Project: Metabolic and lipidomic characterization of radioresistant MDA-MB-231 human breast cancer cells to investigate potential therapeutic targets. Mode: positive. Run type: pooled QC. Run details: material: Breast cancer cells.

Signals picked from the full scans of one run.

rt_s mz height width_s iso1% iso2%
35 1042.6 1.7e4 4 52 -
35 607.3 1.6e4 3 - -
35 793.1 1.6e4 3 - -
35 480.6 1.6e4 2 - -
35 816.8 3.2e4 14 - -
35 817.6 3.0e4 9 - -
35 794.3 2.2e4 15 - -
35 590.8 2.1e4 1 - -
35 624.5 2.0e4 7 - -
35 822.6 2.0e4 4 - -
35 790.4 1.9e4 3 - -
35 585.2 2.4e4 8 - -
35 1038.7 1.6e4 8 - -
35 576.4 2.2e4 7 - -
35 1034.4 1.9e4 8 - -
35 719.7 1.7e4 2 - -
35 565.0 1.7e4 3 - -
36 585.1 2.7e4 11 - -
36 504.6 2.0e4 5 - -
36 794.5 1.7e4 11 - -
36 1129.0 1.6e4 1 - -
36 593.1 3.0e4 4 - -
36 805.3 2.9e4 1 - -
36 590.4 1.6e4 3 - -
36 686.3 1.6e4 3 - -
36 768.6 2.4e4 1 - -
36 822.9 2.1e4 14 - -
36 706.4 2.1e4 14 - -
36 607.0 2.1e4 3 - -
36 585.4 1.8e4 2 - -
36 1069.4 1.7e4 3 - -
36 1025.9 1.6e4 3 - -
36 1037.2 1.6e4 7 - -
36 799.9 2.6e4 3 - -
36 577.1 2.1e4 4 - -
36 625.8 1.9e4 2 - -
36 797.6 1.8e4 3 - -
36 1007.3 1.7e4 2 - -
36 843.8 1.6e4 2 - -
36 762.5 3.1e4 1 - -
36 833.8 2.0e4 4 - -
36 607.2 2.0e4 13 - -
36 522.6 2.0e4 3 47 -
36 617.2 1.7e4 1 - -
36 576.7 2.3e4 10 - -
36 627.1 2.2e4 5 - -
36 719.9 2.8e4 2 - -
36 591.0 2.2e4 2 - -
36 719.5 2.0e4 4 - -
36 622.6 1.7e4 2 - -
36 564.1 2.6e4 2 - -
36 944.1 2.2e4 1 66 -
36 735.5 1.8e4 5 - -
36 778.2 1.7e4 5 - -
37 609.5 2.7e4 4 - -
37 768.4 2.4e4 6 - -
37 833.7 1.8e4 6 - -
37 1037.8 1.7e4 2 - -
37 830.8 1.7e4 4 - -
37 721.4 3.0e4 6 - -
37 759.9 2.9e4 1 - -
37 609.0 2.7e4 5 - -
37 821.3 2.1e4 7 76 -
37 683.9 2.0e4 3 - -
37 790.5 1.9e4 6 - -
37 537.1 1.8e4 3 - -
37 895.8 3.0e4 5 - -
37 1035.4 2.0e4 5 - -
37 685.0 2.0e4 5 - -
37 824.0 1.8e4 10 - -
37 763.3 1.8e4 2 64 -
37 806.1 1.7e4 6 - -
37 790.7 1.6e4 2 - -
37 565.0 1.6e4 2 - -
37 611.2 3.4e4 2 - -
37 824.9 2.1e4 10 - -
37 641.2 1.8e4 11 - -
37 836.3 1.7e4 13 - -
37 1069.2 1.6e4 1 - -
37 612.0 2.5e4 6 - -
37 593.3 2.3e4 2 - -
37 685.1 2.2e4 10 - -
37 792.3 1.7e4 9 81 -
37 598.2 1.7e4 1 - -
37 719.1 1.6e4 4 - -
37 774.8 2.7e4 4 - -
37 733.5 3.2e4 3 - -
37 782.6 2.9e4 9 - -
37 720.1 2.9e4 1 - -
37 612.8 2.3e4 8 - -
37 1041.7 1.9e4 2 - -
37 625.2 1.9e4 9 - -
37 808.6 2.3e4 4 - -
37 504.5 2.0e4 9 - -
37 943.8 1.9e4 4 - -
37 1070.5 1.9e4 2 78 -
37 825.2 1.9e4 14 - -
37 703.9 1.7e4 1 - -
37 639.6 1.7e4 5 - -
37 827.4 1.6e4 2 - -
38 579.1 2.6e4 6 - -
38 747.5 1.9e4 9 - -
38 1070.1 1.7e4 2 - -
38 625.9 1.7e4 3 - -
38 896.4 2.3e4 2 52 -
38 718.7 2.0e4 3 - -
38 1056.2 1.7e4 1 - -
38 1043.0 1.6e4 7 - -
38 1010.1 2.9e4 5 - -
38 985.3 2.4e4 8 - -
38 815.1 2.2e4 16 - -
38 776.4 1.8e4 8 - -
38 778.4 1.6e4 2 - -
38 630.9 1.6e4 4 - -
38 718.5 2.2e4 8 - -
38 783.9 1.6e4 3 - -
38 826.8 1.6e4 4 - -
38 609.0 3.4e4 11 - -
38 611.1 3.1e4 6 - -
38 703.5 2.6e4 4 - -
38 1014.5 2.4e4 4 84 -
38 770.5 2.2e4 5 - -
38 1033.4 1.9e4 10 - -
38 1042.2 1.7e4 2 - -
38 792.0 1.6e4 1 - -
38 707.6 1.6e4 4 - -
38 1009.0 3.4e4 7 - -
38 1035.3 2.3e4 9 - -
38 595.3 2.1e4 1 - -
38 627.3 2.2e4 4 - -
38 684.1 2.2e4 5 - -
38 677.0 2.1e4 6 55 -
38 564.2 2.0e4 8 - -
38 985.8 1.9e4 1 66 -
38 1042.6 1.8e4 2 - -
38 687.2 1.7e4 5 - -
38 806.7 1.6e4 6 - -
38 594.1 3.0e4 4 - -
38 564.2 2.6e4 5 - -
38 812.5 2.1e4 6 - -
38 986.5 1.9e4 7 - -
38 796.9 1.6e4 1 - -
39 811.5 2.3e4 6 - -
39 730.5 2.1e4 1 - -
39 824.2 1.9e4 6 - -
39 745.4 1.7e4 1 - -
39 720.0 2.6e4 1 - -
39 954.5 2.3e4 1 - -
39 832.1 2.0e4 9 - -
39 670.9 1.7e4 3 - -
39 640.1 1.7e4 4 - -
39 591.3 1.6e4 4 - -
39 508.6 2.7e4 4 - -
39 810.5 2.4e4 4 - -
39 817.7 2.1e4 3 - -
39 1039.6 1.9e4 4 - -
39 592.0 1.8e4 8 - -
39 828.5 1.7e4 2 - -
39 769.5 1.7e4 4 - -
39 808.5 2.7e4 2 - -
39 704.4 2.2e4 7 - -
39 577.7 2.1e4 7 - -
39 791.1 1.6e4 3 - -
39 1169.2 1.6e4 6 92 -
39 896.2 2.6e4 15 - -
39 747.5 2.4e4 10 - -
39 811.3 2.2e4 5 - -
39 615.2 2.0e4 2 - -
39 772.7 1.8e4 4 - -
39 598.8 1.8e4 12 - -
39 1044.9 1.7e4 7 66 -
39 768.4 2.7e4 4 - -
39 814.3 1.8e4 9 - -
39 537.2 1.6e4 7 - -
39 610.3 3.1e4 14 - -
39 808.8 2.2e4 6 - -
39 1071.9 1.9e4 10 - -
40 624.9 2.4e4 18 - -
40 1033.0 2.0e4 9 - -
40 632.6 1.6e4 5 - -
40 816.9 3.0e4 17 - -
40 522.4 1.7e4 6 - -
40 582.9 1.6e4 2 - -
40 1034.4 1.9e4 6 - -
40 641.4 1.9e4 2 - -
40 1038.6 1.8e4 7 - -
40 833.8 2.4e4 3 - -
40 576.9 2.2e4 1 - -
40 795.4 1.8e4 6 - -
40 824.4 1.7e4 2 - -
40 775.4 2.2e4 2 - -
40 777.0 1.8e4 7 - -
40 1087.7 1.7e4 3 - -
40 1068.8 1.6e4 3 - -
40 817.5 2.5e4 6 - -
40 615.0 2.4e4 11 - -
40 579.7 2.0e4 6 - -
40 687.6 1.9e4 11 - -
40 943.7 1.8e4 8 73 -
40 830.9 1.8e4 1 - -
40 1009.4 3.2e4 5 - -
40 608.7 3.1e4 14 - -
40 895.9 2.7e4 2 - -
40 734.2 2.2e4 1 - -
40 799.0 2.1e4 1 - -
40 684.1 2.0e4 1 - -
40 797.7 1.8e4 21 - -
40 818.0 2.9e4 2 - -
40 594.4 2.8e4 1 - -
40 1036.8 2.2e4 4 - -
40 806.4 2.0e4 7 - -
40 783.9 1.9e4 2 - -
40 794.5 1.7e4 7 - -
40 1055.3 1.7e4 1 87 -
41 609.9 3.0e4 2 - -
41 625.4 1.8e4 2 - -
41 677.2 1.7e4 2 67 -
41 627.5 1.6e4 4 - -
41 687.2 1.6e4 6 - -
41 804.7 2.8e4 1 62 -
41 508.9 1.8e4 1 - -
41 721.5 1.6e4 3 - -
41 1028.6 3.2e4 1 - -
41 783.5 2.0e4 13 - -
41 718.3 1.8e4 2 - -
41 763.1 1.7e4 2 - -
41 896.9 1.7e4 5 - -
41 643.2 1.8e4 1 - -
41 565.1 1.7e4 9 - -
41 816.8 2.8e4 8 - -
41 744.6 2.3e4 2 - -
41 562.6 1.9e4 2 - -
41 774.7 3.1e4 4 49 -
41 792.7 2.4e4 6 - -
41 748.3 2.0e4 5 - -
41 809.6 1.9e4 4 - -
41 821.6 1.8e4 5 - -
41 812.2 1.6e4 2 - -
41 762.3 2.8e4 10 - -
41 895.6 2.5e4 6 - -
41 776.8 1.9e4 9 - -
41 704.6 1.7e4 0 - -
41 810.5 2.4e4 5 - -
41 790.0 2.2e4 6 - -
41 774.8 2.2e4 6 - -
41 791.1 1.8e4 9 - -
42 798.7 2.5e4 3 - -
42 822.7 2.1e4 10 - -
42 834.4 2.1e4 5 - -
42 814.8 2.1e4 3 - -
42 735.5 1.8e4 7 - -
42 831.9 1.8e4 2 - -
42 586.2 1.7e4 4 - -
42 768.8 1.6e4 1 - -
42 706.6 2.5e4 4 - -
42 624.9 2.2e4 10 - -
42 721.1 1.8e4 2 - -
42 630.6 1.7e4 3 - -
42 817.5 2.7e4 11 - -
42 640.8 2.1e4 2 - -
42 833.8 2.0e4 2 - -
42 772.8 2.0e4 7 - -
42 627.1 1.9e4 1 - -
42 676.6 1.9e4 2 - -
42 641.1 1.8e4 6 - -
42 795.7 2.0e4 6 - -
42 1008.5 1.8e4 8 - -
42 783.6 2.3e4 10 - -
42 769.5 1.9e4 2 - -
42 780.5 1.9e4 7 66 -
42 608.8 3.0e4 4 - -
42 833.1 3.0e4 8 - -
42 721.4 2.4e4 7 - -
42 783.6 2.2e4 3 - -
42 825.2 2.2e4 3 - -
42 1033.9 2.0e4 1 - -
42 680.1 1.6e4 5 - -
42 896.3 2.5e4 5 - -
42 816.1 2.0e4 1 - -
42 1033.0 1.8e4 3 - -
42 616.7 1.7e4 4 - -
42 598.8 1.6e4 9 - -
42 626.7 2.7e4 5 - -
42 580.5 1.9e4 1 - -
42 772.7 1.8e4 1 - -
43 810.4 2.4e4 5 59 -
43 1057.2 1.9e4 1 56 -
43 810.1 1.7e4 4 82 -
43 773.9 1.7e4 5 - -
43 799.2 2.3e4 7 - -
43 798.5 2.2e4 6 - -
43 537.2 1.9e4 6 - -
43 834.7 1.8e4 2 - -
43 564.3 2.6e4 4 - -
43 832.7 2.5e4 16 - -
43 508.6 2.4e4 4 - -
43 585.3 2.0e4 3 - -
43 614.6 1.9e4 4 - -
43 813.5 1.8e4 15 - -
43 825.6 1.7e4 8 - -
43 703.0 1.7e4 3 - -
43 945.0 1.6e4 1 - -
43 1043.0 1.6e4 5 - -
43 768.5 2.5e4 4 59 -
43 815.5 2.3e4 9 - -
43 791.7 1.7e4 3 - -
43 600.4 1.6e4 1 - -
43 578.8 2.7e4 6 - -
43 816.1 2.1e4 1 - -
43 833.2 1.8e4 1 - -
43 768.4 3.1e4 4 47 -
43 985.3 2.8e4 8 45 -
43 624.7 2.4e4 4 - -
43 576.6 2.4e4 6 - -
43 811.7 1.9e4 12 - -
43 791.1 1.8e4 7 - -
43 826.4 1.6e4 5 - -
43 782.7 2.6e4 6 - -
43 576.7 2.5e4 7 - -
43 612.5 2.5e4 12 - -
43 811.6 2.0e4 3 83 -
43 631.1 1.9e4 10 - -
43 1038.5 1.8e4 9 - -
43 677.0 1.6e4 6 - -
43 734.5 3.2e4 5 - -
43 704.7 2.1e4 2 - -
43 1072.0 1.7e4 3 - -
43 707.5 1.7e4 8 - -
43 522.5 1.7e4 10 - -
44 895.8 2.8e4 8 - -
44 774.3 2.4e4 4 - -
44 627.6 2.0e4 4 - -
44 622.8 1.7e4 3 - -
44 685.2 1.9e4 4 - -
44 824.9 1.8e4 2 - -
44 1014.8 1.8e4 4 - -
44 1039.7 1.6e4 3 103 -
44 746.7 2.3e4 1 - -
44 1034.3 2.1e4 2 - -
44 606.9 1.8e4 8 - -
44 1033.5 1.7e4 3 - -
44 595.3 2.9e4 2 - -
44 808.5 2.2e4 5 - -
44 763.1 1.9e4 1 - -
44 1034.3 1.9e4 6 - -
44 822.2 1.7e4 4 - -
44 626.4 2.4e4 7 - -
44 799.8 2.0e4 1 - -
44 776.2 2.0e4 13 - -
44 684.1 1.9e4 9 - -
44 830.6 1.9e4 2 - -
44 778.2 1.8e4 8 - -
44 823.8 1.8e4 5 - -
44 642.4 1.7e4 3 - -
44 746.4 3.1e4 4 - -
44 733.5 3.0e4 8 - -
44 796.2 2.4e4 3 - -
44 1168.2 1.9e4 9 - -
44 833.3 1.9e4 2 - -
44 735.4 1.7e4 4 53 -
44 744.4 1.7e4 12 - -
44 598.7 1.6e4 2 - -
44 1036.7 2.6e4 2 - -
44 796.9 2.2e4 5 - -
44 792.5 2.1e4 8 55 -
44 577.0 2.1e4 3 - -
44 1034.7 2.0e4 3 - -
44 612.4 1.8e4 2 - -
44 599.1 1.8e4 1 - -
44 590.9 1.6e4 6 - -
44 671.4 1.6e4 5 - -
44 834.3 2.3e4 2 - -
44 809.5 2.2e4 4 - -
44 836.6 1.9e4 7 - -
44 1008.0 1.9e4 1 - -
44 687.5 1.7e4 10 - -
44 836.9 1.6e4 1 - -
45 580.1 1.9e4 3 - -
45 777.1 1.7e4 3 - -
45 1014.4 2.8e4 4 - -
45 896.5 2.3e4 3 - -
45 733.2 2.2e4 2 - -
45 810.7 2.1e4 1 - -
45 809.5 2.0e4 7 - -
45 721.0 1.9e4 3 - -
45 748.4 1.8e4 8 70 -
45 790.4 2.1e4 3 - -
45 607.0 2.0e4 9 - -
45 532.1 3.0e4 10 - -
45 810.5 3.0e4 6 61 -
45 1036.2 2.4e4 17 - -
45 832.0 2.2e4 4 - -
45 835.0 2.1e4 12 - -
45 770.3 2.0e4 1 - -
45 590.7 1.9e4 10 - -
45 825.2 1.9e4 14 - -
45 814.7 1.8e4 1 - -
45 606.7 1.8e4 2 - -
45 639.3 1.7e4 6 - -
45 612.0 2.5e4 10 - -
